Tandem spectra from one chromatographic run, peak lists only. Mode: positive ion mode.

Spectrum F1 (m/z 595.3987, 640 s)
129.989 (31)
135.125 (33)
179.185 (29)
264.267 (73)
265.261 (31)
325.774 (32)
381.089 (30)
463.096 (30)
524.976 (35)
525.285 (100)
530.314 (31)
576.572 (35)
576.859 (30)
592.387 (31)

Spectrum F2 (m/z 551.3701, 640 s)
110.059 (68)
158.967 (61)
177.106 (55)
199.092 (63)
217.084 (65)
229.808 (74)
465.239 (65)
475.415 (65)
477.339 (58)
481.262 (100)
482.269 (67)
533.365 (58)
549.143 (58)
549.339 (90)

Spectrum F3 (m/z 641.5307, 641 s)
122.095 (6)
156.992 (6)
189.087 (6)
206.088 (7)
339.293 (8)
362.928 (9)
432.199 (6)
440.933 (6)
458.014 (6)
572.020 (7)
603.108 (8)
604.550 (7)
639.336 (13)
639.406 (100)

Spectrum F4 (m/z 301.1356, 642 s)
162.052 (63)
195.860 (95)
218.820 (93)
231.095 (86)
232.976 (98)
238.253 (63)
272.280 (61)
284.176 (81)
299.110 (76)
299.184 (93)
299.221 (100)

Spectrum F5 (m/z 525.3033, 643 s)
108.082 (63)
171.061 (71)
175.113 (64)
187.059 (60)
279.713 (81)
381.323 (63)
391.329 (60)
392.101 (66)
399.240 (89)
439.193 (65)
490.812 (81)
522.307 (73)
522.606 (80)
523.295 (100)

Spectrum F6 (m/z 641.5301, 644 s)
216.103 (8)
242.928 (7)
257.113 (8)
265.209 (6)
295.170 (6)
305.266 (7)
333.122 (6)
391.179 (6)
421.214 (6)
520.982 (6)
560.318 (9)
573.391 (7)
639.269 (10)
639.407 (100)

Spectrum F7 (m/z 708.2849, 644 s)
197.128 (8)
433.121 (10)
629.185 (9)
641.510 (100)
642.520 (31)
643.517 (9)
651.210 (15)
653.197 (16)
654.214 (14)
667.237 (48)
668.236 (30)
669.232 (36)
670.233 (24)
671.206 (10)

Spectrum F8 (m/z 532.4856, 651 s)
140.042 (66)
275.045 (63)
292.197 (55)
320.186 (71)
449.783 (60)
453.733 (54)
480.230 (54)
485.301 (56)
489.319 (55)
527.619 (82)
529.238 (63)
529.318 (63)
529.394 (58)
530.818 (100)

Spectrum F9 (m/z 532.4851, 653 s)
226.949 (84)
229.823 (58)
261.132 (66)
328.931 (66)
347.141 (73)
363.157 (88)
366.135 (54)
395.282 (62)
513.444 (63)
516.315 (54)
529.314 (68)
529.817 (100)
530.312 (59)
530.456 (55)

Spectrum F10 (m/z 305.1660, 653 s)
106.978 (31)
136.077 (27)
158.972 (21)
160.973 (30)
167.796 (27)
172.919 (32)
176.006 (19)
210.830 (30)
217.938 (30)
236.886 (24)
242.067 (33)
244.842 (32)
303.104 (100)
303.133 (28)

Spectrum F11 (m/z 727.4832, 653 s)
175.131 (41)
216.135 (46)
226.955 (43)
242.928 (38)
276.975 (42)
297.080 (37)
480.928 (38)
533.475 (38)
553.164 (40)
585.854 (49)
591.497 (37)
594.915 (42)
723.476 (57)
725.489 (100)

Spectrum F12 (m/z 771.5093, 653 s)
101.907 (13)
184.073 (18)
226.952 (100)
252.067 (14)
362.932 (29)
430.916 (38)
498.898 (22)
702.864 (23)
751.485 (13)
767.715 (15)
768.746 (17)
769.427 (14)
769.502 (17)
769.625 (61)

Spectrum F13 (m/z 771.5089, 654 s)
124.113 (15)
158.965 (21)
184.075 (25)
226.950 (100)
367.286 (13)
383.244 (14)
430.909 (17)
490.582 (15)
498.895 (34)
566.887 (20)
634.883 (21)
702.862 (18)
768.583 (23)
769.640 (31)

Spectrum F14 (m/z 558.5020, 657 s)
105.997 (68)
124.100 (66)
160.975 (57)
216.923 (100)
226.950 (100)
319.140 (57)
372.229 (57)
381.226 (63)
393.217 (64)
426.010 (60)
483.886 (79)
524.361 (59)
546.619 (70)
556.306 (64)

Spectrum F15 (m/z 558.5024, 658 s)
117.094 (46)
158.964 (85)
226.951 (100)
238.951 (43)
352.899 (63)
354.893 (58)
362.918 (70)
420.883 (56)
421.958 (46)
430.926 (58)
526.349 (48)
555.311 (63)
555.366 (46)
556.360 (59)

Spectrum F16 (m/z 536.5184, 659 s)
122.096 (7)
129.988 (11)
200.954 (7)
227.954 (7)
252.788 (7)
262.254 (100)
263.254 (13)
264.266 (11)
265.962 (23)
280.263 (8)
401.935 (7)
500.486 (16)
518.493 (82)
519.494 (23)

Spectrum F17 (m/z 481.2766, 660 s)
129.987 (77)
204.927 (72)
226.950 (76)
227.194 (64)
257.184 (55)
280.125 (56)
337.121 (53)
372.370 (61)
411.233 (80)
440.368 (64)
441.296 (100)
472.842 (65)
479.269 (58)
479.402 (53)

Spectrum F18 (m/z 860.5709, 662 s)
135.005 (20)
174.936 (21)
226.948 (58)
385.194 (21)
406.760 (22)
566.888 (22)
633.534 (20)
790.756 (22)
795.644 (21)
830.379 (20)
856.207 (51)
857.206 (100)
857.612 (21)
858.201 (35)

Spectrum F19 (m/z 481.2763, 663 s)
178.993 (27)
188.106 (27)
219.129 (27)
226.943 (25)
307.226 (26)
333.711 (24)
354.890 (29)
364.193 (26)
414.286 (32)
438.130 (24)
441.302 (100)
442.289 (43)
478.283 (24)
479.242 (35)

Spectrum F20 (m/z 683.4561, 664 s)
140.082 (38)
226.956 (43)
278.099 (35)
341.207 (37)
355.071 (42)
379.918 (50)
395.263 (36)
429.090 (41)
617.506 (100)
636.523 (37)
662.942 (36)
663.451 (38)
679.474 (61)
681.414 (74)

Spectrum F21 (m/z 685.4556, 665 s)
226.950 (10)
228.135 (6)
285.013 (6)
359.032 (8)
429.087 (5)
440.691 (6)
445.969 (6)
496.994 (6)
511.257 (6)
533.435 (6)
539.832 (6)
634.896 (6)
649.940 (5)
683.434 (100)

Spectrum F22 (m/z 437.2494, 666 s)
149.024 (60)
165.017 (54)
230.986 (80)
242.919 (49)
375.249 (63)
397.974 (51)
405.730 (49)
406.211 (48)
432.229 (54)
434.260 (65)
434.300 (58)
434.366 (64)
435.225 (100)
435.266 (49)

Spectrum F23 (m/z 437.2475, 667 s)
178.018 (62)
183.065 (70)
252.889 (55)
300.964 (72)
301.966 (50)
304.967 (58)
315.108 (68)
346.208 (57)
366.409 (73)
402.262 (91)
407.334 (65)
435.062 (62)
435.218 (69)
435.252 (100)

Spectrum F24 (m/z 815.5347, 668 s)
160.972 (73)
173.081 (47)
184.074 (100)
226.949 (59)
265.257 (41)
268.270 (48)
362.928 (66)
363.806 (55)
430.910 (45)
514.874 (41)
536.383 (44)
575.499 (41)
602.199 (41)
690.975 (44)

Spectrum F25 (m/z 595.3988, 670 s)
201.033 (23)
213.113 (25)
226.953 (58)
254.147 (28)
273.131 (26)
283.268 (24)
309.998 (24)
362.930 (24)
509.264 (32)
514.261 (24)
525.295 (100)
547.257 (23)
592.362 (23)
593.372 (51)

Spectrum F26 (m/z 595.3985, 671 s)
129.990 (58)
155.066 (68)
163.110 (52)
228.204 (53)
293.171 (55)
356.208 (58)
406.115 (51)
441.268 (59)
525.287 (95)
526.934 (56)
573.792 (51)
593.323 (100)
593.360 (84)
593.394 (83)

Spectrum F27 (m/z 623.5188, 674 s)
250.257 (32)
262.249 (49)
263.253 (72)
359.014 (31)
430.931 (32)
563.474 (30)
566.827 (38)
569.136 (32)
602.588 (77)
603.585 (100)
619.524 (50)
620.533 (51)
621.419 (77)
621.527 (46)

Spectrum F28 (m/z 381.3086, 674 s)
141.167 (90)
227.852 (100)
313.088 (79)
377.409 (98)
379.205 (88)
379.313 (77)

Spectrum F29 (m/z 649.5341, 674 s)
262.255 (100)
263.255 (53)
264.269 (61)
265.254 (19)
266.269 (18)
282.282 (27)
536.467 (20)
611.590 (34)
628.598 (51)
629.604 (69)
630.613 (29)
631.625 (37)
646.544 (50)
647.560 (58)

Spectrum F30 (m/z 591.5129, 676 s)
185.070 (75)
226.946 (74)
281.042 (72)
283.265 (83)
291.069 (68)
355.265 (86)
361.328 (74)
364.109 (65)
483.195 (74)
490.147 (68)
504.329 (63)
509.283 (75)
589.326 (66)
589.393 (100)

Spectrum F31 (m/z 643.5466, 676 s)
151.157 (15)
205.027 (14)
250.258 (20)
262.255 (42)
263.255 (21)
264.187 (13)
264.269 (91)
603.523 (13)
628.602 (100)
628.721 (13)
629.607 (52)
640.413 (17)
641.418 (23)
641.512 (52)

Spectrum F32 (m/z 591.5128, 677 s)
151.142 (71)
158.966 (61)
173.078 (71)
236.240 (66)
280.742 (69)
363.165 (65)
459.907 (64)
490.570 (75)
505.787 (69)
526.258 (66)
573.375 (61)
577.588 (85)
589.386 (100)
589.476 (92)

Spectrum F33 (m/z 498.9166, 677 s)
158.963 (8)
226.951 (100)
287.078 (8)
292.966 (8)
319.133 (7)
362.934 (12)
375.086 (7)
393.205 (9)
454.318 (8)
456.322 (8)
464.269 (8)
496.291 (8)
497.237 (17)
497.326 (12)

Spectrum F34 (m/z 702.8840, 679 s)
158.922 (11)
158.962 (32)
226.951 (68)
355.194 (11)
362.924 (19)
430.913 (100)
498.907 (12)
499.903 (11)
560.668 (11)
566.950 (11)
569.317 (15)
632.364 (12)
634.870 (14)
699.973 (11)

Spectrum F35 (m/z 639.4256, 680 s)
158.980 (55)
177.119 (58)
261.134 (48)
271.152 (56)
277.787 (54)
326.924 (49)
366.373 (49)
405.229 (49)
417.910 (48)
467.227 (50)
569.313 (100)
617.864 (54)
637.118 (49)
637.394 (86)

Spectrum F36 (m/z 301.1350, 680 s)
98.983 (55)
133.086 (51)
165.014 (47)
172.064 (48)
208.006 (67)
223.162 (53)
232.980 (52)
236.026 (49)
283.168 (48)
284.163 (56)
289.074 (55)
299.107 (92)
299.181 (100)
299.241 (56)

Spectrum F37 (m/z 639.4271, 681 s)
122.096 (37)
199.097 (31)
239.933 (32)
292.245 (40)
313.275 (36)
314.276 (30)
353.117 (40)
366.376 (37)
431.923 (33)
569.320 (100)
572.212 (34)
576.417 (35)
636.451 (36)
637.394 (44)

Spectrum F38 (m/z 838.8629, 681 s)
158.964 (18)
226.952 (100)
271.126 (12)
291.281 (19)
362.925 (21)
430.912 (24)
498.899 (19)
566.894 (27)
632.905 (12)
634.878 (23)
702.862 (41)
769.621 (30)
770.622 (15)
771.484 (19)

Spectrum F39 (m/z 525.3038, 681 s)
238.248 (45)
250.254 (77)
255.138 (47)
255.942 (40)
256.270 (40)
277.214 (37)
324.946 (37)
333.228 (53)
375.210 (53)
424.046 (46)
506.489 (100)
522.366 (50)
522.605 (69)
523.290 (57)

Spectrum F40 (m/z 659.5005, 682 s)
165.091 (12)
186.128 (12)
226.956 (18)
234.160 (13)
241.996 (13)
265.962 (11)
294.942 (12)
313.275 (13)
375.087 (12)
389.192 (12)
591.501 (100)
592.501 (60)
593.507 (18)
657.366 (57)

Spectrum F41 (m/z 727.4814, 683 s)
217.108 (44)
271.153 (48)
298.750 (41)
335.218 (51)
421.236 (66)
573.341 (49)
591.498 (77)
629.547 (40)
683.498 (40)
685.430 (100)
685.731 (42)
686.434 (83)
724.541 (41)
725.428 (50)

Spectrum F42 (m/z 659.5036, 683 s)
129.991 (9)
226.954 (14)
362.931 (9)
442.301 (10)
453.336 (9)
463.764 (9)
517.253 (8)
591.495 (100)
592.502 (39)
607.412 (9)
618.573 (9)
656.415 (9)
657.368 (27)
657.528 (20)

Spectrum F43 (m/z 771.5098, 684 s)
158.960 (33)
184.073 (37)
226.951 (90)
362.926 (43)
401.948 (28)
430.910 (100)
498.900 (92)
499.898 (33)
566.896 (28)
634.877 (49)
699.400 (33)
769.454 (31)
769.629 (35)
769.702 (29)

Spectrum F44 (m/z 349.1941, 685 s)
139.823 (40)
143.095 (41)
165.083 (43)
174.949 (27)
247.145 (30)
256.955 (36)
279.148 (33)
289.703 (27)
305.172 (28)
320.125 (26)
330.206 (25)
347.137 (88)
347.171 (100)
347.349 (27)

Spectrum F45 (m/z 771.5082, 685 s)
158.966 (40)
221.053 (29)
226.950 (100)
227.957 (37)
430.914 (46)
498.898 (68)
500.899 (28)
546.507 (28)
566.881 (30)
568.889 (30)
629.989 (26)
727.471 (27)
769.478 (31)
769.625 (61)

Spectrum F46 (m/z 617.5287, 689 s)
129.988 (74)
141.056 (57)
155.845 (58)
264.103 (69)
297.091 (71)
305.295 (72)
338.332 (57)
519.317 (57)
551.393 (83)
581.822 (70)
582.407 (63)
606.568 (57)
614.344 (100)
615.501 (60)

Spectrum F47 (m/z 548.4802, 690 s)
110.131 (26)
156.081 (27)
195.056 (27)
205.113 (28)
209.038 (31)
260.819 (28)
347.020 (28)
379.232 (29)
442.321 (29)
451.287 (27)
478.227 (27)
481.259 (100)
482.269 (39)
529.366 (28)

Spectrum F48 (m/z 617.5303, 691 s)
209.041 (57)
218.111 (58)
283.265 (59)
292.241 (51)
340.291 (50)
362.930 (51)
416.110 (57)
481.245 (50)
571.944 (52)
598.431 (62)
614.989 (50)
615.334 (100)
615.441 (52)
615.504 (69)

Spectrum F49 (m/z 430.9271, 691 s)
158.966 (23)
165.089 (11)
177.112 (20)
192.122 (8)
206.122 (9)
226.951 (100)
261.092 (8)
270.733 (9)
279.271 (8)
303.115 (9)
429.179 (14)
429.282 (20)
429.314 (19)
429.369 (25)

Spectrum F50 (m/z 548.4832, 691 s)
111.045 (24)
261.133 (23)
335.152 (25)
373.308 (25)
380.430 (26)
414.926 (22)
430.914 (24)
465.245 (26)
481.262 (100)
483.313 (25)
504.271 (22)
545.328 (24)
545.378 (39)
546.400 (31)

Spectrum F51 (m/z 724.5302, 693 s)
129.992 (55)
165.090 (56)
193.135 (68)
245.141 (53)
270.975 (52)
291.147 (61)
330.206 (53)
339.331 (55)
411.069 (55)
642.640 (65)
685.114 (51)
685.442 (100)
686.429 (68)
722.509 (83)

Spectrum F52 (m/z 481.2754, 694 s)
118.071 (47)
188.103 (53)
200.171 (52)
205.809 (51)
255.048 (44)
293.103 (50)
343.154 (45)
366.166 (42)
395.125 (48)
441.296 (76)
442.298 (85)
476.510 (60)
478.292 (100)
479.272 (50)

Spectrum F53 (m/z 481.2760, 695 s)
131.074 (31)
210.051 (38)
245.101 (29)
288.323 (32)
315.091 (32)
342.693 (35)
375.248 (29)
413.169 (28)
413.264 (28)
428.275 (35)
441.299 (100)
442.315 (35)
479.251 (59)
479.353 (32)

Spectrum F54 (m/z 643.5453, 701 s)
121.014 (14)
191.108 (16)
339.285 (22)
375.201 (15)
471.930 (16)
492.660 (14)
573.409 (20)
628.598 (39)
628.671 (16)
639.407 (23)
640.411 (100)
641.347 (16)
641.406 (20)
641.509 (18)

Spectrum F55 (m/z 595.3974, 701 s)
149.184 (29)
193.018 (25)
219.088 (22)
265.962 (24)
306.150 (22)
331.179 (45)
429.375 (27)
465.294 (29)
476.948 (25)
499.289 (24)
525.288 (100)
526.285 (27)
592.379 (25)
592.514 (27)

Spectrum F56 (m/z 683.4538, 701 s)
226.954 (14)
348.232 (14)
401.943 (12)
411.109 (12)
476.049 (13)
525.971 (12)
546.507 (12)
613.344 (12)
614.284 (12)
617.216 (12)
617.513 (100)
618.513 (42)
619.523 (25)
681.483 (16)

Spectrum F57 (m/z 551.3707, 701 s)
142.943 (36)
171.066 (34)
193.010 (29)
298.343 (34)
306.148 (27)
310.117 (28)
433.031 (32)
465.243 (29)
469.192 (27)
481.265 (100)
482.280 (27)
509.215 (40)
540.839 (39)
549.340 (33)

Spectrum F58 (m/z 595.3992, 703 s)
158.964 (40)
226.958 (53)
243.124 (30)
255.226 (26)
294.183 (28)
325.204 (26)
333.181 (27)
375.206 (30)
525.287 (100)
530.328 (27)
530.910 (26)
577.511 (27)
593.383 (51)
593.525 (58)

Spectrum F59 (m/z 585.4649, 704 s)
106.949 (46)
199.089 (43)
220.182 (53)
226.953 (82)
243.944 (53)
265.962 (53)
420.391 (45)
500.014 (100)
520.310 (73)
538.215 (44)
551.851 (47)
582.307 (44)
583.347 (85)
583.445 (58)

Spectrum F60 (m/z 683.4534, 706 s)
211.136 (26)
232.897 (26)
253.069 (26)
339.301 (29)
362.929 (27)
419.236 (26)
539.770 (34)
613.354 (39)
617.510 (100)
618.521 (54)
619.536 (43)
680.396 (38)
681.506 (33)
681.645 (49)

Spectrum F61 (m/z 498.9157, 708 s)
158.965 (21)
226.951 (100)
247.023 (9)
261.127 (9)
275.111 (13)
333.170 (10)
362.925 (28)
363.931 (14)
430.913 (32)
435.207 (9)
458.953 (17)
463.785 (12)
497.236 (9)
497.265 (10)

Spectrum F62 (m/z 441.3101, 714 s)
197.976 (71)
199.097 (93)
236.258 (74)
259.118 (77)
313.828 (74)
315.173 (90)
331.168 (74)
333.144 (100)
359.199 (70)
362.702 (77)
407.238 (77)
413.371 (81)
438.788 (91)
439.255 (83)

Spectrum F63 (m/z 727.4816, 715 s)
129.988 (53)
219.220 (68)
230.112 (67)
252.162 (54)
320.866 (53)
326.144 (52)
362.914 (60)
367.282 (55)
430.926 (54)
522.004 (62)
656.640 (52)
657.640 (52)
658.645 (52)
685.445 (100)

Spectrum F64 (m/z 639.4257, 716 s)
137.075 (50)
217.104 (50)
227.958 (50)
313.271 (54)
339.285 (100)
433.217 (52)
455.509 (51)
514.404 (54)
570.075 (61)
570.324 (59)
571.306 (63)
604.916 (58)
610.212 (57)
624.945 (73)

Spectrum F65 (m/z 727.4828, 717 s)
122.091 (46)
226.952 (100)
294.942 (46)
322.861 (42)
449.707 (45)
587.743 (43)
655.096 (48)
663.433 (48)
685.449 (50)
723.447 (45)
724.513 (56)
725.418 (43)
725.701 (57)
725.846 (42)

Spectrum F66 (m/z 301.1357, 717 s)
153.095 (59)
217.113 (100)
219.170 (80)
229.063 (79)
232.985 (98)
234.119 (100)
263.130 (89)
283.173 (80)
283.274 (67)
292.234 (64)
298.361 (85)
299.105 (82)
299.213 (64)

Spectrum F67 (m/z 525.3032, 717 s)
195.117 (48)
226.948 (57)
301.123 (49)
306.982 (54)
367.286 (48)
437.147 (52)
457.269 (48)
459.322 (51)
465.426 (54)
475.329 (61)
483.339 (57)
483.378 (49)
523.292 (100)
523.348 (56)

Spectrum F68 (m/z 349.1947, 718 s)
197.072 (28)
203.006 (29)
211.032 (30)
225.213 (38)
226.954 (32)
250.222 (26)
278.211 (35)
279.144 (26)
301.064 (32)
318.205 (34)
347.078 (28)
347.132 (100)
347.166 (35)
347.177 (32)

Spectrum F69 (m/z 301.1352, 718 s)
165.011 (54)
172.087 (80)
283.174 (74)
285.166 (68)
299.113 (100)
299.172 (68)
299.223 (75)

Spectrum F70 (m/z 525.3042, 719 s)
158.964 (80)
199.097 (100)
200.959 (94)
227.197 (79)
234.159 (94)
284.290 (89)
285.990 (82)
335.268 (89)
397.246 (77)
403.157 (100)
455.362 (85)
483.395 (80)
489.877 (77)
506.484 (89)

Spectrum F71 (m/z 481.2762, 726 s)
149.043 (37)
165.093 (41)
226.953 (33)
248.206 (31)
371.772 (32)
397.163 (32)
415.254 (55)
417.999 (29)
437.205 (36)
441.298 (100)
442.302 (55)
443.296 (30)
463.377 (36)
478.309 (30)

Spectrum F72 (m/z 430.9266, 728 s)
109.102 (8)
135.002 (6)
158.964 (25)
226.951 (100)
287.074 (7)
294.938 (15)
361.101 (6)
362.918 (16)
371.223 (7)
385.201 (7)
398.211 (7)
415.254 (7)
429.250 (11)
429.322 (22)

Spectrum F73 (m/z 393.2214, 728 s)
121.051 (89)
122.925 (100)
167.034 (74)
189.090 (89)
215.095 (75)
226.949 (93)
226.979 (79)
240.112 (77)
257.066 (81)
261.191 (97)
321.140 (93)
351.253 (89)
362.683 (84)
390.184 (81)

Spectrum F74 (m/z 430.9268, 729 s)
107.081 (6)
131.088 (6)
131.985 (7)
158.964 (13)
175.113 (7)
226.802 (6)
226.952 (100)
227.954 (11)
265.168 (7)
294.942 (8)
312.290 (6)
362.926 (11)
416.253 (7)
429.320 (27)

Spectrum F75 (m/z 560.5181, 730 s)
133.086 (63)
164.075 (61)
199.097 (69)
219.171 (63)
220.064 (58)
226.949 (82)
254.153 (70)
354.908 (86)
476.954 (65)
517.479 (63)
553.765 (65)
557.282 (65)
557.330 (100)
558.438 (71)

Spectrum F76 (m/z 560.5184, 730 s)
226.951 (81)
234.193 (83)
272.094 (100)
352.895 (89)
375.137 (78)
411.275 (78)
421.130 (89)
422.879 (83)
456.280 (94)
482.282 (88)
494.199 (89)
508.494 (92)
529.316 (78)
557.423 (88)

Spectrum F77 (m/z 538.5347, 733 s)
135.125 (9)
211.206 (10)
252.267 (23)
256.283 (11)
263.834 (11)
264.267 (100)
265.270 (20)
265.968 (14)
266.269 (9)
282.279 (21)
502.500 (9)
503.502 (15)
520.509 (65)
521.508 (25)

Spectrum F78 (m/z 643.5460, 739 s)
109.106 (33)
254.712 (29)
276.982 (29)
341.303 (39)
389.303 (49)
390.307 (41)
557.309 (28)
577.513 (71)
630.624 (55)
634.527 (32)
640.412 (100)
641.418 (32)
641.511 (91)
641.586 (50)

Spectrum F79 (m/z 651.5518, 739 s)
133.086 (15)
175.956 (14)
226.951 (31)
252.266 (20)
264.269 (100)
265.272 (27)
266.272 (19)
355.293 (13)
613.621 (15)
630.621 (47)
631.528 (16)
631.624 (33)
632.625 (30)
648.568 (19)

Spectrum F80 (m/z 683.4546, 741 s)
226.954 (100)
253.110 (46)
323.065 (48)
341.045 (53)
393.047 (51)
409.042 (49)
460.734 (46)
469.937 (50)
617.514 (78)
618.513 (74)
619.511 (75)
636.649 (46)
681.224 (78)
681.583 (52)

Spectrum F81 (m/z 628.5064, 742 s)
158.965 (4)
175.152 (4)
231.003 (4)
282.270 (5)
341.287 (4)
446.278 (5)
516.102 (5)
529.328 (5)
560.499 (100)
561.504 (62)
562.501 (5)
565.576 (4)
625.523 (12)
625.661 (5)

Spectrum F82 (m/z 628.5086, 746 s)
121.106 (13)
163.115 (9)
252.266 (8)
264.271 (8)
274.945 (8)
427.785 (11)
440.089 (8)
505.996 (9)
560.355 (12)
560.499 (100)
561.505 (63)
562.509 (16)
583.482 (9)
625.525 (15)

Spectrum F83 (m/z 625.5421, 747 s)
100.032 (7)
252.297 (11)
264.267 (8)
327.283 (7)
359.209 (5)
559.023 (6)
560.499 (100)
561.499 (10)
561.717 (9)
562.511 (7)
575.603 (7)
604.608 (6)
605.603 (6)
606.551 (7)

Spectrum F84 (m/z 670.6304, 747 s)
123.119 (11)
125.112 (8)
226.954 (9)
316.752 (9)
430.830 (8)
430.917 (16)
560.506 (25)
561.504 (11)
603.510 (10)
651.597 (11)
667.395 (15)
667.524 (100)
668.528 (74)
668.592 (12)

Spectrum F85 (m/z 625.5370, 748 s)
226.957 (6)
253.195 (5)
265.264 (10)
352.910 (5)
355.069 (6)
560.077 (5)
560.378 (6)
560.498 (100)
561.497 (36)
589.837 (6)
593.534 (5)
604.582 (5)
610.555 (6)
623.374 (11)

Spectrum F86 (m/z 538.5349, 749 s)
236.237 (6)
237.239 (3)
252.269 (12)
253.275 (3)
264.269 (100)
265.271 (23)
266.274 (5)
282.277 (17)
283.286 (3)
502.499 (8)
503.495 (7)
520.508 (76)
521.510 (33)
522.516 (4)

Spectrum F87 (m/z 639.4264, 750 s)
109.101 (67)
158.959 (100)
226.954 (68)
263.233 (61)
283.264 (84)
341.296 (68)
362.940 (68)
380.258 (67)
480.774 (62)
525.431 (67)
569.315 (86)
605.904 (68)
621.572 (77)
623.811 (62)

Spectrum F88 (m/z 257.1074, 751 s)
97.101 (75)
97.117 (100)
129.999 (75)
151.054 (86)
183.091 (85)
187.065 (62)
189.083 (83)
211.116 (51)
215.261 (54)
244.114 (55)
244.269 (54)
255.121 (65)
255.184 (75)

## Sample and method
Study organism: Homo sapiens
Mass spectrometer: maXis
Preparation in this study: Samples extracted with ethyl acetate or methanol; analysed by LC-MS/MS on a maXis qTOF instrument.
Sample: extract: ethyl acetate; clinical group: cystic fibrosis
Title: Lung cysticFibrosis tandemMS
Accession: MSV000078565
